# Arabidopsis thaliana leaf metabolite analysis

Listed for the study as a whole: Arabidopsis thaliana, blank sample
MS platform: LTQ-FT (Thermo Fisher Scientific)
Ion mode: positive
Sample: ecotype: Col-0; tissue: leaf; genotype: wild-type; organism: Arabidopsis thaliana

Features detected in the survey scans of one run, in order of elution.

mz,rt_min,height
1101.643,18.54,1.0e4
307.996,18.54,5.4e3
1102.645,18.59,7.2e3
311.995,18.62,1.8e4
540.612,18.63,1.4e4
309.999,18.65,3.7e4
355.114,18.65,2.2e4
1140.656,18.65,5.6e3
311.995,18.66,1.9e4
308.002,18.68,4.1e4
376.031,18.69,6.5e3
1139.651,18.80,1.7e4
611.288,18.82,1.1e4
1104.707,18.83,8.3e3
1147.758,18.83,7.5e3
1101.643,18.83,7.4e3
810.889,18.83,5.4e3
235.183,18.88,2.4e4
298.097,18.88,1.4e4
309.004,18.88,1.3e4
249.206,18.95,2.1e4
376.042,19.05,1.1e4
311.995,19.06,2.3e4
271.188,19.06,1.5e4
894.199,19.08,3.7e4
236.184,19.09,2.1e4
596.134,19.15,3.5e4
236.184,19.15,2.7e4
380.032,19.17,2.9e4
811.920,19.17,2.1e4
894.701,19.17,1.9e4
715.761,19.18,4.4e4
715.360,19.18,4.1e4
893.948,19.18,4.1e4
715.962,19.18,2.3e4
1140.656,19.18,1.0e4
609.264,19.18,9.5e3
715.159,19.20,3.5e4
410.159,19.20,1.2e4
894.450,19.23,3.1e4
893.698,19.24,1.8e4
511.259,19.24,1.3e4
1101.644,19.27,1.1e4
953.438,19.29,1.5e4
235.184,19.29,9.0e3
310.001,19.35,9.7e3
378.039,19.37,1.2e4
376.031,19.37,5.4e3
236.184,19.38,2.4e4
609.290,19.38,1.1e4
249.206,19.41,1.8e4
1101.745,19.43,6.7e3
810.888,19.44,6.2e3
236.184,19.55,2.6e4
392.149,19.57,1.6e4
1147.757,19.60,7.4e3
235.182,19.61,2.6e4
1102.648,19.63,9.2e3
311.001,19.64,1.0e4
810.386,19.64,8.2e3
1125.631,19.64,8.1e3
347.131,19.67,2.4e4
1146.753,19.70,1.3e4
1139.651,19.73,1.7e4
609.263,19.73,7.3e3
236.185,19.73,5.2e3
378.039,19.77,8.6e3
249.206,19.80,1.9e4
1147.757,19.81,8.2e3
307.995,19.83,7.8e3
1140.658,19.90,7.5e3
1101.644,19.92,1.1e4
648.134,19.95,2.7e4
236.185,19.96,1.8e4
540.612,19.98,1.2e4
810.388,19.98,8.3e3
611.288,20.01,1.0e4
607.265,20.01,6.5e3
379.038,20.02,1.3e4
277.166,20.07,2.8e4
249.207,20.09,1.5e4
610.293,20.09,7.9e3
540.946,20.12,1.7e4
1125.631,20.19,1.1e4
810.888,20.21,6.8e3
235.183,20.22,2.0e4
953.435,20.25,1.3e4
378.028,20.30,6.1e3
1140.655,20.32,1.0e4
412.486,20.33,3.2e4
412.737,20.35,3.9e4
823.964,20.35,1.4e4
549.645,20.36,2.7e4
570.325,20.36,6.4e3
249.206,20.39,2.0e4
1101.642,20.39,1.1e4
609.264,20.42,8.6e3
810.887,20.44,9.5e3
1140.655,20.45,1.2e4
540.612,20.47,1.7e4
376.031,20.47,6.5e3
810.387,20.48,9.9e3
1147.756,20.55,1.4e4
611.287,20.56,1.2e4
236.184,20.61,2.1e4
1102.646,20.68,8.1e3
378.039,20.70,1.2e4
311.001,20.70,1.1e4
430.245,20.71,1.9e4
573.324,20.73,2.0e4
1104.705,20.74,9.6e3
309.999,20.79,4.4e4
271.188,20.79,1.3e4
1125.631,20.79,8.3e3
611.287,20.81,9.4e3
540.612,20.82,1.3e4
1147.757,20.85,1.5e4
1140.653,20.88,1.0e4
1125.627,20.88,6.4e3
1101.643,20.93,9.9e3
236.184,20.94,2.2e4
311.001,21.00,8.5e3
236.184,21.02,2.6e4
1104.705,21.02,1.1e4
1101.646,21.03,1.1e4
378.039,21.11,1.0e4
380.032,21.13,2.9e4
1139.654,21.16,1.6e4
249.206,21.17,2.1e4
311.001,21.17,1.1e4
540.612,21.19,1.5e4
1104.708,21.19,1.0e4
810.387,21.19,7.7e3
307.996,21.19,6.4e3
1147.756,21.20,1.3e4
1146.754,21.25,2.1e4
378.040,21.28,1.2e4
811.919,21.29,2.0e4
1125.627,21.29,9.0e3
271.188,21.46,1.2e4
249.206,21.48,1.9e4
556.239,21.51,2.4e4
378.039,21.51,9.1e3
271.188,21.55,1.4e4
236.185,21.55,1.2e4
1123.576,21.55,5.9e3
380.032,21.57,3.1e4
540.612,21.68,1.4e4
235.183,21.71,2.6e4
1140.655,21.72,1.5e4
308.003,21.72,1.2e4
810.387,21.72,6.4e3
1102.643,21.72,6.1e3
236.185,21.74,8.3e3
249.206,21.80,2.5e4
1146.753,21.80,1.7e4
236.184,21.83,2.7e4
573.092,21.83,2.2e4
532.073,21.83,1.7e4
1041.149,21.86,4.4e4
436.143,21.86,3.9e4
1011.188,21.86,3.2e4
548.038,21.86,2.9e4
1040.139,21.86,2.3e4
1031.193,21.86,2.0e4
271.188,21.89,1.5e4
1047.158,21.90,2.3e4
1042.204,21.92,2.1e4
1056.971,21.93,3.2e4
311.995,21.95,2.6e4
1101.643,21.96,1.1e4
378.039,22.01,1.5e4
1146.756,22.01,1.2e4
1124.626,22.04,2.4e4
376.041,22.04,1.4e4
318.118,22.09,2.4e4
810.888,22.12,7.1e3
377.041,22.13,1.7e4
236.184,22.16,2.5e4
379.038,22.19,1.7e4
1104.707,22.21,1.2e4
1146.753,22.24,1.5e4
609.264,22.24,1.2e4
249.206,22.25,1.8e4
1102.646,22.25,9.7e3
308.003,22.32,1.2e4
236.184,22.35,3.0e4
367.160,22.36,2.4e4
309.004,22.41,1.2e4
380.032,22.42,2.9e4
810.387,22.42,9.3e3
236.184,22.47,2.3e4
811.418,22.50,4.6e4
376.042,22.50,1.6e4
235.184,22.50,6.7e3
310.005,22.51,6.2e3
249.206,22.53,2.0e4
540.612,22.57,1.3e4
609.264,22.57,7.6e3
611.287,22.59,9.4e3
